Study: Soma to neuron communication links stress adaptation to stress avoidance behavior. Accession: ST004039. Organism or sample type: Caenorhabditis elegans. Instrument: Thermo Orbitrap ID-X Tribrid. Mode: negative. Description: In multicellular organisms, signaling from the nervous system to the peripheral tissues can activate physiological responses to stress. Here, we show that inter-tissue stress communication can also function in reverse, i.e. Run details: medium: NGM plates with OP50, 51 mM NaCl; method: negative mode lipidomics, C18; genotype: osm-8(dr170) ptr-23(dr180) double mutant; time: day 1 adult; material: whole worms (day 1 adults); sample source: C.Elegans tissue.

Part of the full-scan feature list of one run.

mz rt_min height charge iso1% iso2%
420.2502 1.03 5.4e4 - - -
334.1587 1.03 4.7e4 - - -
263.0646 1.06 1.4e5 - - -
273.1707 1.06 1.1e5 - - -
543.2233 1.06 1.0e5 - - -
279.1089 1.06 9.2e4 - - -
353.2330 1.06 8.6e4 - - -
436.2467 1.06 8.6e4 - - -
418.2160 1.06 6.4e4 - - -
301.2172 1.06 5.5e4 - - -
289.0928 1.06 4.8e4 - - -
437.2398 1.09 2.3e5 - - -
297.1066 1.09 1.9e5 - - -
508.2677 1.09 1.6e5 - - -
385.0629 1.09 1.3e5 - - -
351.2174 1.09 1.1e5 - - -
289.2020 1.09 1.1e5 - - -
490.2570 1.09 9.5e4 - - -
361.2017 1.09 8.5e4 - - -
385.2954 1.09 7.9e4 - - -
413.2542 1.09 7.8e4 - - -
323.1498 1.09 7.7e4 - - -
487.2909 1.09 7.6e4 - - -
443.1921 1.09 6.9e4 - - -
543.2805 1.09 6.5e4 - - -
547.2394 1.09 5.4e4 - - -
376.1875 1.11 3.6e5 - - -
445.0659 1.11 2.4e5 1 26 -
353.0910 1.11 1.1e5 - - -
387.2386 1.11 1.0e5 - - -
450.2621 1.11 1.0e5 - - -
355.2487 1.11 9.0e4 - - -
401.2542 1.11 8.9e4 - - -
305.1241 1.11 8.5e4 - - -
523.2758 1.11 8.4e4 - - -
311.1140 1.11 7.8e4 - - -
323.2227 1.11 7.8e4 - - -
501.2703 1.11 7.6e4 - - -
395.2433 1.11 7.3e4 - - -
463.2549 1.11 7.1e4 - - -
